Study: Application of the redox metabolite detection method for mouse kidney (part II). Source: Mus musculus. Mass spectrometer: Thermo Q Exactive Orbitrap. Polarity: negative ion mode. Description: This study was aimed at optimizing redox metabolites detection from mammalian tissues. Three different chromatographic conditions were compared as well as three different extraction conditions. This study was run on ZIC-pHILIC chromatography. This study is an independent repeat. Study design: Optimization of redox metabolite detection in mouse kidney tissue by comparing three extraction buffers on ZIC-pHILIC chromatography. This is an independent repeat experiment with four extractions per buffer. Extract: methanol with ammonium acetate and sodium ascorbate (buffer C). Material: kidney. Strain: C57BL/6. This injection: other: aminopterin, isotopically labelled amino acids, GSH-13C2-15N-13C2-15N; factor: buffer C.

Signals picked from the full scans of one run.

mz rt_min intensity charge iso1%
232.925 0.08 1.3e5 - -
232.925 0.15 7.9e4 - -
106.041 0.35 7.3e4 - -
115.076 0.38 6.9e5 - -
138.942 0.45 2.9e5 - -
96.977 0.45 2.9e5 - -
116.960 0.50 6.7e5 - -
106.041 0.50 1.5e5 - -
87.045 0.58 2.2e5 - -
166.054 0.60 4.7e5 - -
135.945 0.83 3.7e5 - -
115.076 0.88 6.9e5 - -
135.971 0.88 5.5e5 - -
76.970 0.88 5.1e5 - -
166.054 0.93 4.8e5 - -
96.977 0.98 2.8e5 - -
91.022 1.03 6.6e5 - -
95.980 1.03 4.1e5 - -
135.971 1.08 5.7e5 - -
91.022 1.10 6.4e5 - -
87.045 1.18 2.4e5 - -
163.113 1.20 8.9e4 - -
115.076 1.23 7.2e5 - -
116.960 1.25 6.1e5 - -
94.993 1.25 8.0e4 - -
89.024 1.28 3.4e5 - -
96.977 1.30 2.9e5 - -
135.971 1.33 5.9e5 - -
232.925 1.33 8.5e4 - -
169.087 1.38 8.5e4 - -
146.966 1.48 1.5e5 - -
166.054 1.53 5.0e5 - -
105.936 1.53 2.1e5 - -
122.968 1.55 3.7e5 - -
172.958 1.58 5.7e5 - -
232.925 1.58 1.5e5 - -
107.934 1.58 1.0e5 - -
154.947 1.58 9.2e4 - -
135.971 1.60 6.8e5 - -
94.993 1.63 7.3e4 - -
75.009 1.65 1.1e5 - -
114.936 1.70 1.8e5 - -
485.249 1.72 3.2e5 - -
776.504 1.73 6.9e5 1 55
841.509 1.73 6.3e5 1 37
769.507 1.73 4.0e5 - -
843.523 1.73 2.2e5 - -
473.249 1.73 1.7e5 - -
417.263 1.73 1.7e5 - -
123.902 1.73 1.3e5 - -
96.170 1.73 1.2e5 - -
448.241 1.73 8.1e4 2 47
806.502 1.75 7.5e5 1 53
773.538 1.75 7.3e5 1 40
745.506 1.75 6.2e5 - -
793.507 1.75 4.9e5 - -
857.524 1.75 4.8e5 1 47
881.524 1.75 4.8e5 - -
808.517 1.75 4.3e5 1 50
390.745 1.75 4.0e5 2 74
627.502 1.75 3.9e5 1 34
771.522 1.75 3.7e5 - -
485.751 1.75 3.6e5 2 89
474.257 1.75 3.5e5 - -
909.554 1.75 3.4e5 1 87
475.264 1.75 3.3e5 2 52
883.539 1.75 3.2e5 1 55
839.493 1.75 2.3e5 - -
832.516 1.75 2.1e5 1 75
459.294 1.75 2.1e5 1 32
403.248 1.75 1.9e5 1 34
402.746 1.75 1.9e5 - -
795.521 1.75 1.8e5 - -
403.753 1.75 1.7e5 2 38
367.359 1.75 1.7e5 - -
592.365 1.75 1.6e5 1 38
830.501 1.75 1.4e5 - -
489.278 1.75 1.3e5 - -
83.060 1.75 1.2e5 - -
861.555 1.75 1.1e5 - -
86.000 1.75 1.0e5 - -
473.283 1.75 9.5e4 - -
96.168 1.75 9.4e4 - -
449.249 1.75 8.6e4 2 80
477.304 1.75 7.5e4 - -
416.761 1.77 2.3e5 1 27
473.751 1.78 1.6e5 - -
368.263 1.78 1.0e5 - -
788.527 1.80 6.7e5 - -
770.515 1.80 4.5e5 - -
421.227 1.80 3.5e5 1 34
397.227 1.80 2.7e5 - -
841.549 1.80 2.7e5 - -
339.327 1.80 1.9e5 - -
388.253 1.80 1.9e5 - -
945.361 1.80 1.8e5 - -
434.237 1.80 1.8e5 - -
355.322 1.80 1.6e5 - -
283.280 1.80 1.5e5 - -
331.255 1.80 1.1e5 - -
313.165 1.80 9.7e4 - -
368.362 1.80 9.1e4 - -
381.232 1.80 8.9e4 - -
341.196 1.80 7.7e4 - -
365.343 1.82 3.1e5 - -
739.515 1.82 4.2e5 1 58
311.295 1.82 3.8e5 1 33
255.246 1.82 3.5e5 - -
790.542 1.82 2.8e5 - -
362.237 1.82 2.6e5 - -
399.269 1.82 2.2e5 - -
337.205 1.82 1.9e5 - -
386.237 1.82 1.5e5 - -
386.274 1.82 1.2e5 - -
359.296 1.82 1.0e5 - -
309.174 1.84 6.5e5 1 32
353.201 1.84 3.9e5 1 12
325.275 1.84 3.5e5 - -
297.153 1.85 7.5e5 1 22
555.274 1.85 6.5e5 1 33
894.590 1.85 6.3e5 1 47
722.516 1.85 5.6e5 1 45
507.273 1.85 4.5e5 - -
432.279 1.85 4.2e5 - -
536.504 1.85 4.1e5 - -
876.581 1.85 3.8e5 - -
736.496 1.85 3.6e5 - -
850.566 1.85 3.5e5 - -
297.280 1.85 3.4e5 - -
432.222 1.85 3.3e5 - -
358.242 1.85 3.1e5 - -
340.203 1.85 3.0e5 - -
300.939 1.85 3.0e5 - -
531.272 1.85 2.9e5 - -
893.578 1.85 2.8e5 - -
295.265 1.85 2.8e5 - -
357.280 1.85 2.6e5 - -
325.218 1.85 2.5e5 - -
410.238 1.85 2.2e5 - -
281.264 1.85 2.1e5 - -
281.232 1.85 2.1e5 - -
94.733 1.85 2.1e5 - -
330.243 1.85 1.7e5 - -
429.374 1.85 1.5e5 - -
441.253 1.85 1.3e5 - -
315.233 1.85 1.2e5 - -
878.596 1.87 7.1e5 - -
772.532 1.87 6.4e5 - -
846.592 1.87 5.9e5 - -
746.515 1.87 5.6e5 - -
824.549 1.87 5.0e5 1 70
890.560 1.87 4.5e5 - -
313.078 1.87 4.4e5 - -
130.931 1.87 4.4e5 - -
840.545 1.87 3.6e5 - -
792.545 1.87 3.3e5 - -
828.578 1.87 3.0e5 - -
789.530 1.87 2.6e5 - -
838.565 1.87 2.3e5 - -
96.287 1.87 2.2e5 - -
326.279 1.87 1.6e5 - -
485.280 1.87 1.6e5 - -
337.311 1.87 1.1e5 - -
299.946 1.89 1.6e5 - -
300.262 1.89 1.5e5 - -
239.202 1.89 1.2e5 - -
251.202 1.90 7.0e5 1 29
267.233 1.90 5.4e5 - -
285.222 1.90 4.0e5 1 29
323.259 1.90 3.5e5 - -
826.562 1.90 3.4e5 - -
851.569 1.90 3.0e5 - -
509.288 1.90 2.9e5 - -
249.186 1.90 2.3e5 - -
226.189 1.90 2.2e5 - -
475.698 1.90 1.5e5 - -
93.620 1.90 1.5e5 - -
375.249 1.92 7.2e5 1 19
271.228 1.92 4.7e5 - -
344.154 1.92 4.1e5 - -
297.244 1.92 3.9e5 1 32
485.682 1.92 3.7e5 2 51
315.290 1.92 3.2e5 - -
251.129 1.92 3.2e5 - -
93.035 1.92 3.1e5 - -
269.212 1.92 2.6e5 - -
295.228 1.92 2.0e5 - -
537.508 1.92 2.0e5 - -
483.273 1.92 1.9e5 - -
327.253 1.92 1.8e5 - -
474.690 1.92 1.8e5 - -
243.196 1.92 1.7e5 - -
319.228 1.92 1.5e5 - -
552.272 1.92 1.4e5 - -
275.202 1.92 1.4e5 - -
317.212 1.92 1.3e5 - -
306.244 1.92 1.2e5 - -
697.485 1.92 1.1e5 - -
267.197 1.92 1.0e5 - -
447.135 1.92 9.4e4 - -
291.124 1.94 3.0e5 - -
265.157 1.95 6.4e5 - -
544.268 1.95 6.4e5 - -
221.155 1.95 1.8e5 - -
237.150 1.95 1.7e5 - -
279.249 1.95 1.6e5 - -
355.265 1.95 1.5e5 - -
293.212 1.95 1.1e5 - -
341.306 1.95 1.1e5 - -
228.205 1.96 5.6e5 - -
614.457 1.96 2.1e5 - -
361.239 1.96 1.2e5 - -
294.244 1.96 1.1e5 - -
239.060 1.97 6.6e5 - -
241.181 1.97 2.7e5 - -
299.202 1.97 2.3e5 - -
597.306 1.97 2.3e5 - -
235.170 1.97 2.2e5 - -
213.186 1.97 1.8e5 - -
248.080 1.97 1.4e5 - -
267.143 1.97 1.0e5 - -
72.970 1.97 1.0e5 - -
312.254 1.97 1.0e5 - -
346.170 1.97 1.0e5 - -
256.192 1.97 8.2e4 - -
255.125 1.97 8.0e4 - -
254.176 1.99 1.6e5 - -
197.155 1.99 5.8e5 - -
762.553 1.99 5.5e5 - -
621.307 1.99 5.1e5 1 35
385.224 1.99 4.9e5 1 29
244.138 1.99 3.8e5 - -
595.290 1.99 2.4e5 1 41
568.269 1.99 2.2e5 - -
545.271 1.99 2.1e5 - -
461.682 1.99 2.0e5 - -
261.646 1.99 1.9e5 - -
486.689 1.99 1.7e5 - -
895.595 1.99 1.5e5 - -
377.070 1.99 1.4e5 - -
291.626 1.99 1.3e5 - -
258.153 1.99 1.2e5 - -
153.992 1.99 1.1e5 - -
482.289 1.99 9.6e4 - -
240.059 1.99 8.5e4 - -
348.149 1.99 7.8e4 - -
345.149 1.99 7.3e4 - -
643.319 2.01 8.6e4 - -
644.294 2.02 3.1e5 1 29
343.261 2.02 3.0e5 - -
238.145 2.02 2.7e5 - -
288.127 2.02 2.0e5 - -
330.135 2.02 2.0e5 2 47
280.059 2.02 1.9e5 - -
252.160 2.02 1.5e5 - -
825.553 2.02 1.5e5 - -
450.207 2.02 1.3e5 - -
143.071 2.02 1.1e5 - -
487.347 2.02 1.0e5 - -
598.310 2.02 8.1e4 - -
230.122 2.02 7.7e4 - -
673.485 2.02 7.4e4 - -
522.283 2.02 7.4e4 - -
496.268 2.04 2.7e5 1 37
228.160 2.04 1.8e5 - -
272.187 2.04 1.4e5 - -
213.150 2.04 3.7e5 - -
239.165 2.04 3.4e5 - -
240.161 2.04 3.2e5 - -
183.139 2.04 3.0e5 - -
270.171 2.04 2.8e5 - -
185.118 2.04 2.4e5 - -
488.360 2.04 2.2e5 - -
195.139 2.04 1.9e5 - -
223.028 2.04 1.7e5 - -
250.145 2.04 1.5e5 - -
768.550 2.04 1.3e5 - -
313.239 2.04 1.1e5 - -
477.282 2.04 1.1e5 - -
88.004 2.04 1.1e5 - -
351.055 2.04 9.4e4 - -
465.319 2.04 8.9e4 - -
466.294 2.04 8.0e4 - -
330.194 2.04 8.0e4 - -
465.156 2.04 8.0e4 - -
280.207 2.04 7.2e4 - -
501.282 2.06 4.5e5 1 16
226.145 2.07 5.7e5 - -
213.103 2.07 3.6e5 2 44
427.213 2.07 2.7e5 1 26
508.328 2.07 2.2e5 - -
266.140 2.07 2.0e5 - -
211.134 2.07 1.5e5 - -
132.929 2.07 1.5e5 - -
331.142 2.07 1.4e5 2 35
481.236 2.07 1.3e5 - -
587.366 2.07 1.3e5 - -
181.123 2.07 1.3e5 - -
872.601 2.07 1.3e5 - -
828.579 2.07 1.3e5 - -
253.145 2.07 1.2e5 - -
514.375 2.07 8.8e4 - -
294.244 2.07 8.0e4 - -
267.160 2.07 7.5e4 - -
315.229 2.07 7.5e4 - -
227.165 2.07 7.4e4 - -
512.359 2.07 7.3e4 - -
371.208 2.09 3.1e5 1 33
236.079 2.09 7.4e4 - -
436.284 2.09 7.5e5 1 23
571.290 2.09 7.2e5 1 33
151.040 2.09 7.0e5 - -
433.236 2.09 6.3e5 1 27
476.279 2.09 5.4e5 - -
329.191 2.09 4.9e5 - -
453.282 2.09 4.5e5 1 30
462.299 2.09 3.5e5 1 42
606.343 2.09 3.3e5 1 38
616.474 2.09 3.3e5 1 44
187.134 2.09 3.2e5 - -
568.363 2.09 2.9e5 - -
175.088 2.09 2.6e5 - -
526.283 2.09 1.9e5 - -
214.145 2.09 1.8e5 - -
386.212 2.09 1.7e5 - -
598.373 2.09 1.6e5 - -
224.129 2.09 1.4e5 - -
180.019 2.09 1.3e5 - -
225.150 2.09 1.3e5 - -
495.329 2.09 1.3e5 - -
886.558 2.09 1.3e5 - -
290.618 2.09 1.2e5 - -
461.268 2.09 1.2e5 1 43
460.257 2.09 1.1e5 - -
826.563 2.09 1.1e5 - -
169.087 2.09 1.1e5 - -
215.165 2.09 1.0e5 - -
602.310 2.09 1.0e5 - -
246.117 2.09 9.3e4 - -
422.327 2.09 9.1e4 - -
541.334 2.09 9.1e4 - -
147.030 2.09 9.0e4 - -
277.002 2.09 8.8e4 - -
182.964 2.09 8.7e4 - -
569.273 2.09 8.1e4 - -
642.489 2.09 8.1e4 - -
240.168 2.09 8.1e4 - -
265.157 2.09 7.3e4 - -
484.328 2.11 2.8e5 1 43
169.123 2.11 6.3e5 - -
464.315 2.11 3.7e5 - -
486.344 2.11 3.1e5 - -
463.283 2.11 2.0e5 - -
290.117 2.11 2.0e5 - -
612.391 2.11 1.7e5 1 36
460.283 2.11 1.6e5 - -
522.356 2.11 1.4e5 1 33
610.375 2.11 1.0e5 - -
458.313 2.11 1.0e5 - -
608.358 2.11 9.6e4 - -
468.250 2.11 9.1e4 - -
163.062 2.11 8.5e4 - -
223.134 2.11 8.0e4 - -
424.344 2.11 7.5e4 - -
398.328 2.13 1.8e5 1 30
460.328 2.14 6.4e5 1 23
494.326 2.14 4.3e5 - -
570.342 2.14 3.9e5 1 42
167.108 2.14 3.5e5 - -
270.117 2.14 3.1e5 1 16
155.108 2.14 2.6e5 - -
202.091 2.14 2.1e5 - -
212.129 2.14 2.0e5 - -
258.117 2.14 1.8e5 - -
431.218 2.14 1.8e5 - -
395.257 2.14 1.8e5 - -
459.251 2.14 1.6e5 - -
166.041 2.14 1.5e5 - -
327.139 2.14 1.4e5 - -
542.310 2.14 1.2e5 - -
450.263 2.14 1.1e5 - -
438.300 2.14 9.9e4 - -
145.051 2.14 9.3e4 - -
172.146 2.14 8.8e4 - -
96.985 2.14 8.8e4 - -
229.018 2.14 8.6e4 - -
256.101 2.14 8.4e4 - -
387.255 2.14 8.2e4 - -
471.312 2.14 7.9e4 - -
84.842 2.14 7.8e4 - -
455.219 2.14 7.7e4 - -
222.114 2.14 7.4e4 - -
259.112 2.16 1.7e5 - -
200.129 2.16 6.1e5 - -
183.103 2.16 2.2e5 - -
540.330 2.16 1.9e5 - -
315.175 2.16 1.5e5 - -
210.114 2.16 1.5e5 - -
343.192 2.16 1.4e5 - -
281.241 2.16 8.8e4 - -
